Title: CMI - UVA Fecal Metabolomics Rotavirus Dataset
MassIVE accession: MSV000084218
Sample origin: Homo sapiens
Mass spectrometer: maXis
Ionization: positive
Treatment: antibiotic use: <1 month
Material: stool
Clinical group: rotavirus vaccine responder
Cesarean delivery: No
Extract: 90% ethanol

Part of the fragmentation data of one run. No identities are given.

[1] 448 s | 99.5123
Intense (> 25 %): [88.004,97.010,98.007]
Moderate (5–25 %): [76.932,79.000,83.995,84.946,89.000,91.008]
Faint (≤ 5 %): [92.016,92.948]

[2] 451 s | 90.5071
Intense (> 25 %): [75.927,88.005,89.001]

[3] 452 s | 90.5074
Intense (> 25 %): [88.007]
Moderate (5–25 %): [89.000]

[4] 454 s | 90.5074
Intense (> 25 %): [79.000,87.908,88.004]
Moderate (5–25 %): [89.000]

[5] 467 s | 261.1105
Intense (> 25 %): [261.109]
Moderate (5–25 %): [103.050,115.965,135.061,158.958,160.913,173.001,173.967,175.002,196.783,196.971,204.125,210.879,215.890,226.961,230.874,233.898,236.894,237.894,238.853,238.883,243.891]

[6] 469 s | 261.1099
Intense (> 25 %): [115.964,118.965,127.986,137.142,154.982,169.000,169.092,171.984,208.030,211.889,218.892,219.059,220.864,222.861,230.882,233.899,234.906,238.888,244.141,247.042,251.914,253.913]

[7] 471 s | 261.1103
Intense (> 25 %): [261.111]
Moderate (5–25 %): [98.973,115.960,117.958,174.055,175.864,191.982,192.880,201.118,202.872,209.132,217.125,218.252,220.980,229.139,230.893,233.894,239.080,241.896,243.892,251.907,252.915]

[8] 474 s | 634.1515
Intense (> 25 %): [634.148]
Moderate (5–25 %): [81.071,95.088,130.088,189.091,207.031,209.032,225.045,227.041,240.946,250.770,268.999,270.980,299.079,300.063,408.038,428.290,433.090,439.363,446.335,489.319,628.595]

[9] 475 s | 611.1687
Intense (> 25 %): [223.067,225.044,267.002,285.008,299.062,355.071,356.071,357.065,371.102,372.115,609.362]
Moderate (5–25 %): [135.116,167.058,207.030,209.011,221.083,224.065,227.019,265.023,373.092,429.092,445.124]

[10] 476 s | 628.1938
Intense (> 25 %): [225.043,299.063,355.072,371.101]
Moderate (5–25 %): [207.032,209.024,223.067,223.094,223.932,227.022,265.020,267.003,268.002,268.981,281.050,283.035,285.009,300.071,356.072,372.120,429.085,430.094]

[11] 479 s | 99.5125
Intense (> 25 %): [88.006,97.009,98.007]
Moderate (5–25 %): [78.997,89.001,92.007,92.945]

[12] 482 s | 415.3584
Intense (> 25 %): [415.362]
Moderate (5–25 %): [79.053,84.092,102.056,107.047,107.079,111.120,112.078,121.064,121.104,141.057,146.104,147.118,180.071,197.135,215.139,218.879,239.861,264.897,379.340,397.348,401.338]

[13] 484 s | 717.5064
Intense (> 25 %): [81.031,99.081,117.091,175.135,233.180,447.297,505.335,621.420]
Moderate (5–25 %): [115.077,157.105,157.118,176.877,177.009,185.119,186.121,189.004,215.159,244.166,371.246,506.349,563.378,619.440]

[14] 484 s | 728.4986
Intense (> 25 %): [728.497]
Moderate (5–25 %): [157.120,162.910,186.130,249.190,563.390]
Faint (≤ 5 %): [101.095,117.091,155.072,159.076,176.066,215.038,215.160,244.156,248.794,385.190,447.305,448.246,543.312,700.521,725.448,725.565]

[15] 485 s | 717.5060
Intense (> 25 %): [81.031,99.079,101.096,117.090,157.103,175.135,186.127,273.184,389.254,447.293,561.361,563.377,622.411]
Moderate (5–25 %): [81.070,118.092,133.090,178.061,184.050,233.182,505.337,564.378,680.492]

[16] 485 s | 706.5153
Intense (> 25 %): [99.080,108.086,115.074,117.090,137.109,166.127,184.069,233.171,367.270]
Moderate (5–25 %): [109.065,148.869,161.968,163.114,175.133,184.995,195.156,224.173,291.214,309.181,324.174,349.253,703.532]

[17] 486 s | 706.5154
Intense (> 25 %): [87.046,99.080,101.095,108.087,115.075,117.091,175.132,184.074,233.179]
Moderate (5–25 %): [137.113,143.088,159.137,166.131,190.906,204.154,210.971,226.036,249.009,301.184,368.123,606.512,703.541]

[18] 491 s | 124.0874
Intense (> 25 %): [124.085]
Moderate (5–25 %): [75.947,117.975]
Faint (≤ 5 %): [84.054,115.958,116.971]

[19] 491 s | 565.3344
Intense (> 25 %): [282.284,299.308,309.329,310.313,311.317,565.332]
Moderate (5–25 %): [105.071,132.960,157.084,218.990,227.148,265.255,281.298,282.216,283.289,299.263,300.302,311.292,327.336,328.347,337.117,550.429]

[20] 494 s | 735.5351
Intense (> 25 %): [87.043,108.086,117.090,137.105,175.132,233.176]
Moderate (5–25 %): [99.081,101.095,115.076,118.093,157.119,166.129,173.114,190.908,204.152,231.175,337.111,349.254,425.316,483.352,542.397,733.409]

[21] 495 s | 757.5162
Intense (> 25 %): [757.516]
Moderate (5–25 %): [117.091,505.325]
Faint (≤ 5 %): [87.044,99.079,101.097,175.131,184.989,185.081,206.123,215.154,244.168,284.880,349.257,389.251,435.988,444.401,468.707,563.384,619.431,680.468,735.479]

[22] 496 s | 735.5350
Intense (> 25 %): [87.044,99.081,108.087,115.075,117.091,137.107,157.122,175.134,233.176]
Moderate (5–25 %): [97.962,99.052,116.079,146.115,166.133,204.155,213.130,277.223,407.270,430.025,483.352,584.529,687.482]

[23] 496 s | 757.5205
Intense (> 25 %): [757.518]
Moderate (5–25 %): [117.095,175.134]
Faint (≤ 5 %): [81.031,108.084,118.093,139.075,157.987,163.109,177.116,182.089,205.093,215.147,244.168,273.191,371.238,389.268,447.308,506.339,563.377,580.572,621.419]

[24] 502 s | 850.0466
Intense (> 25 %): [808.002]
Moderate (5–25 %): [154.997,222.147,228.910,245.938,265.255,340.928,366.966,543.959,563.971,809.006]
Faint (≤ 5 %): [96.081,137.132,158.966,184.125,208.911,225.942,227.925,247.240,284.280,455.753,678.643]

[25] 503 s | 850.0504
Intense (> 25 %): [808.010]
Moderate (5–25 %): [120.054,129.088,165.942,190.903,193.002,228.910,245.937,283.271,299.933,390.044,407.104,437.081,506.263,574.052,636.305,675.984,695.996,809.015,809.061,847.629,850.040]

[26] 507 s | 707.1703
Intense (> 25 %): [707.164]
Moderate (5–25 %): [151.026,184.076,224.069,225.048,227.030,268.992,281.049,285.006,287.005,300.071,302.064,355.069,357.050,371.097,372.116,373.096,375.096,385.723,431.088,447.122,705.553]

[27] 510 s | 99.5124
Intense (> 25 %): [88.005,97.009]
Moderate (5–25 %): [79.000,80.928,83.997,89.003,97.110,98.008]

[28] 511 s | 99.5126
Intense (> 25 %): [88.004,97.010]
Moderate (5–25 %): [78.998,82.065,84.941,89.002,97.955,98.003]

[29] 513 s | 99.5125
Intense (> 25 %): [88.005,97.011,98.008]
Moderate (5–25 %): [79.001,83.998,89.000]

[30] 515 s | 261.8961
Intense (> 25 %): [86.099,110.100,116.975,134.970,184.966,189.163,193.874,202.867,210.894,213.894,219.167,229.887,230.898,233.905,235.889,244.121,247.173,254.902,255.063,256.903,259.746,261.895]
